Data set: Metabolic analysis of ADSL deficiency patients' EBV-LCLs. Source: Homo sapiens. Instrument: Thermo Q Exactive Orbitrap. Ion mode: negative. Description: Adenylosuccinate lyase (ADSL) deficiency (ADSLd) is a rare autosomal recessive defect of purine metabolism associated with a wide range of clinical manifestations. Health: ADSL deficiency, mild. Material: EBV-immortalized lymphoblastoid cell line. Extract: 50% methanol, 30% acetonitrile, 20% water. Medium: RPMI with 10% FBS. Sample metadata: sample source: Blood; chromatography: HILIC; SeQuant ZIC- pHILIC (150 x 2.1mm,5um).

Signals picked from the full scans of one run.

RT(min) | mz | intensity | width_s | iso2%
2.34 | 172.958 | 1.3e6 | 31 | -
2.36 | 75.009 | 9.2e7 | 15 | 1
2.40 | 75.011 | 7.5e5 | 21 | -
2.43 | 93.035 | 4.4e6 | 53 | -
2.51 | 94.981 | 6.5e6 | 31 | -
2.51 | 143.108 | 1.4e6 | 39 | -
2.51 | 138.020 | 1.1e6 | 153 | -
2.53 | 91.022 | 2.1e6 | 48 | -
2.53 | 239.140 | 1.6e6 | 41 | 5
2.55 | 115.077 | 2.4e6 | 82 | -
2.55 | 114.936 | 1.0e6 | 8 | -
2.55 | 154.087 | 1.0e6 | 8 | -
2.55 | 130.931 | 9.0e5 | 9 | -
2.57 | 237.125 | 1.6e7 | 6 | 1
2.57 | 135.045 | 5.8e6 | 4 | -
2.57 | 101.061 | 3.5e6 | 24 | -
2.57 | 202.109 | 1.6e6 | 5 | -
2.57 | 173.046 | 1.4e6 | 6 | -
2.57 | 480.310 | 8.7e5 | 5 | -
2.59 | 121.030 | 1.4e7 | 5 | -
2.59 | 190.054 | 9.1e6 | 5 | -
2.59 | 178.051 | 3.6e6 | 5 | -
2.59 | 176.039 | 3.5e6 | 6 | -
2.59 | 121.041 | 2.5e6 | 6 | 4
2.59 | 87.045 | 2.1e6 | 33 | -
2.59 | 353.049 | 2.0e6 | 5 | -
2.59 | 186.114 | 1.8e6 | 8 | -
2.59 | 192.067 | 1.7e6 | 4 | -
2.59 | 129.056 | 1.4e6 | 8 | -
2.59 | 85.030 | 1.4e6 | 6 | -
2.59 | 123.902 | 1.0e6 | 67 | -
2.59 | 117.056 | 8.5e5 | 5 | -
2.59 | 159.056 | 8.0e5 | 4 | -
2.61 | 191.083 | 1.5e6 | 5 | -
2.61 | 137.036 | 1.3e6 | 5 | -
2.61 | 192.034 | 1.2e6 | 8 | -
2.63 | 101.061 | 2.7e6 | 24 | -
2.63 | 89.025 | 8.0e5 | 98 | -
2.72 | 87.009 | 4.0e6 | 5 | -
2.72 | 168.067 | 9.9e5 | 9 | -
2.72 | 133.051 | 8.3e5 | 20 | -
2.78 | 87.009 | 3.4e6 | 10 | -
2.82 | 218.103 | 6.1e6 | 24 | 1
2.82 | 89.025 | 3.4e6 | 9 | -
2.84 | 178.051 | 1.2e6 | 21 | -
2.89 | 94.981 | 6.4e6 | 9 | -
2.91 | 89.025 | 5.6e6 | 5 | -
2.91 | 130.051 | 1.5e6 | 25 | -
2.91 | 87.045 | 1.4e6 | 5 | -
2.93 | 87.009 | 2.5e6 | 9 | -
2.95 | 143.108 | 1.1e6 | 6 | -
3.06 | 166.018 | 1.2e6 | 23 | -
3.08 | 89.025 | 1.5e7 | 10 | 13
3.10 | 143.108 | 1.2e6 | 28 | -
3.12 | 94.981 | 6.8e6 | 13 | -
3.12 | 93.035 | 3.8e6 | 21 | -
3.16 | 172.958 | 2.1e6 | 55 | -
3.18 | 160.062 | 2.0e6 | 25 | -
3.18 | 134.047 | 7.5e5 | 9 | -
3.22 | 101.061 | 2.6e6 | 18 | -
3.29 | 94.981 | 7.4e6 | 21 | -
3.31 | 89.024 | 1.3e8 | 7 | 1
3.31 | 187.042 | 4.9e6 | 21 | -
3.31 | 90.028 | 4.5e6 | 26 | -
3.31 | 221.012 | 2.8e6 | 7 | 2
3.31 | 186.046 | 1.3e6 | 21 | -
3.39 | 91.022 | 1.8e6 | 9 | -
3.39 | 87.045 | 1.6e6 | 28 | -
3.39 | 181.051 | 1.5e6 | 22 | -
3.39 | 89.022 | 1.1e6 | 14 | -
3.43 | 143.108 | 1.3e6 | 15 | -
3.47 | 89.022 | 8.8e5 | 11 | -
3.49 | 91.022 | 1.8e6 | 10 | -
3.49 | 146.046 | 1.2e6 | 25 | -
3.51 | 166.054 | 3.2e6 | 151 | -
3.54 | 89.022 | 9.5e5 | 9 | -
3.56 | 94.981 | 6.6e6 | 8 | -
3.56 | 89.028 | 7.6e5 | 9 | -
3.58 | 146.966 | 1.7e6 | 18 | -
3.62 | 101.061 | 2.7e6 | 36 | -
3.64 | 89.024 | 5.7e7 | 10 | -
3.66 | 94.981 | 6.4e6 | 11 | -
3.66 | 143.108 | 1.3e6 | 14 | -
3.68 | 164.072 | 3.0e6 | 18 | -
3.73 | 90.028 | 9.1e5 | 9 | -
3.75 | 93.035 | 4.0e6 | 31 | -
3.79 | 91.022 | 1.9e6 | 10 | -
3.79 | 87.045 | 1.6e6 | 21 | -
3.83 | 115.077 | 1.8e6 | 6 | -
3.83 | 213.013 | 1.2e6 | 16 | -
3.87 | 93.035 | 3.9e6 | 11 | -
3.87 | 138.020 | 1.0e6 | 52 | -
3.89 | 128.035 | 1.1e8 | 31 | 1
3.89 | 150.017 | 1.7e6 | 34 | -
3.94 | 217.083 | 2.7e6 | 31 | 2
3.94 | 279.060 | 1.3e6 | 28 | -
3.94 | 84.009 | 7.6e5 | 101 | -
3.98 | 94.981 | 6.4e6 | 11 | -
4.00 | 101.061 | 2.7e6 | 9 | -
4.00 | 100.986 | 1.7e6 | 16 | -
4.00 | 143.108 | 1.4e6 | 20 | -
4.04 | 93.035 | 4.0e6 | 10 | -
4.04 | 91.022 | 1.9e6 | 8 | -
4.06 | 89.025 | 8.8e6 | 6 | -
4.08 | 302.001 | 1.7e6 | 32 | -
4.08 | 87.045 | 1.5e6 | 18 | -
4.10 | 166.054 | 3.1e6 | 13 | -
4.15 | 101.061 | 2.7e6 | 16 | -
4.17 | 94.981 | 6.6e6 | 18 | -
4.17 | 100.986 | 2.0e6 | 13 | -
4.17 | 91.022 | 1.9e6 | 30 | -
4.23 | 93.035 | 3.7e6 | 5 | -
4.27 | 143.108 | 1.3e6 | 6 | -
4.27 | 116.035 | 8.4e5 | 24 | -
4.29 | 89.025 | 7.4e6 | 6 | -
4.33 | 146.046 | 1.7e7 | 31 | -
4.33 | 131.091 | 9.1e5 | 28 | -
4.38 | 87.045 | 1.4e6 | 9 | -
4.40 | 89.025 | 6.9e6 | 5 | -
4.40 | 101.061 | 2.5e6 | 8 | -
4.42 | 94.981 | 7.3e6 | 9 | -
4.44 | 143.108 | 1.3e6 | 33 | -
4.46 | 115.077 | 2.1e6 | 159 | -
4.48 | 93.035 | 4.1e6 | 34 | -
4.50 | 89.025 | 5.7e6 | 5 | -
4.50 | 166.054 | 3.3e6 | 33 | -
4.54 | 94.981 | 7.3e6 | 6 | -
4.63 | 131.091 | 1.1e6 | 18 | -
4.67 | 87.045 | 1.4e6 | 15 | -
4.69 | 130.087 | 1.6e7 | 22 | -
4.73 | 166.054 | 3.2e6 | 6 | -
4.73 | 87.045 | 1.4e6 | 6 | -
4.78 | 94.981 | 7.5e6 | 5 | -
4.84 | 87.045 | 1.5e6 | 9 | -
4.86 | 166.054 | 3.3e6 | 9 | -
4.86 | 128.035 | 8.9e5 | 16 | -
4.88 | 89.025 | 5.4e6 | 144 | -
4.90 | 148.044 | 1.5e6 | 13 | -
4.95 | 143.108 | 1.2e6 | 10 | -
4.99 | 94.981 | 7.8e6 | 6 | -
5.01 | 87.045 | 1.4e6 | 8 | -
5.09 | 143.108 | 1.3e6 | 6 | -
5.11 | 93.035 | 4.1e6 | 25 | -
5.11 | 166.054 | 3.4e6 | 13 | -
5.14 | 172.958 | 3.1e6 | 102 | -
5.14 | 91.022 | 1.8e6 | 60 | -
5.16 | 94.981 | 8.1e6 | 8 | -
5.20 | 143.108 | 1.2e6 | 15 | -
5.24 | 128.035 | 9.3e5 | 41 | -
5.26 | 151.026 | 2.7e6 | 22 | 1
5.30 | 87.045 | 1.4e6 | 16 | -
5.32 | 166.054 | 3.4e6 | 16 | -
5.41 | 94.981 | 8.2e6 | 30 | -
5.43 | 84.009 | 7.4e5 | 20 | -
5.45 | 93.035 | 3.8e6 | 8 | -
5.51 | 166.054 | 3.5e6 | 34 | -
5.64 | 91.022 | 1.8e6 | 15 | -
5.66 | 87.045 | 1.4e6 | 15 | -
5.75 | 143.108 | 1.2e6 | 23 | -
5.77 | 94.981 | 7.8e6 | 6 | -
5.89 | 87.045 | 1.5e6 | 19 | -
5.91 | 93.035 | 3.7e6 | 10 | -
5.94 | 91.022 | 1.8e6 | 11 | -
6.02 | 101.061 | 2.6e6 | 112 | -
6.04 | 94.981 | 7.7e6 | 6 | -
6.04 | 166.054 | 3.2e6 | 38 | -
6.04 | 116.072 | 3.2e6 | 23 | -
6.06 | 124.122 | 2.6e7 | 23 | 1
6.08 | 93.035 | 3.8e6 | 33 | -
6.14 | 143.108 | 1.2e6 | 25 | -
6.19 | 123.902 | 1.2e6 | 24 | -
6.25 | 125.125 | 9.7e5 | 10 | -
6.33 | 143.108 | 1.1e6 | 8 | -
6.42 | 96.970 | 1.0e7 | 9 | -
6.44 | 136.033 | 9.9e5 | 18 | -
6.44 | 187.038 | 9.4e5 | 19 | 36
6.48 | 93.035 | 3.5e6 | 6 | -
6.50 | 135.030 | 2.4e7 | 35 | 1
6.50 | 87.045 | 1.3e6 | 6 | -
6.50 | 143.108 | 1.2e6 | 18 | -
6.56 | 101.061 | 2.2e6 | 5 | -
6.58 | 114.056 | 2.1e7 | 24 | -
6.58 | 134.895 | 4.0e6 | 36 | -
6.60 | 210.932 | 2.6e6 | 24 | -
6.60 | 136.892 | 1.3e6 | 36 | -
6.60 | 94.925 | 1.3e6 | 5 | -
6.60 | 246.057 | 8.7e5 | 29 | -
6.63 | 92.928 | 1.7e6 | 15 | -
6.65 | 96.970 | 1.8e7 | 18 | 1
6.65 | 208.935 | 6.0e6 | 24 | -
6.71 | 98.967 | 7.2e6 | 25 | -
6.71 | 87.045 | 1.3e6 | 11 | -
6.73 | 286.912 | 1.2e6 | 30 | -
6.75 | 132.868 | 5.2e6 | 36 | -
6.75 | 134.865 | 3.8e6 | 34 | -
6.77 | 136.863 | 1.6e6 | 36 | -
6.81 | 170.833 | 3.2e6 | 36 | -
6.81 | 168.836 | 2.0e6 | 34 | -
6.81 | 172.830 | 1.6e6 | 35 | -
6.81 | 197.808 | 9.2e5 | 5 | -
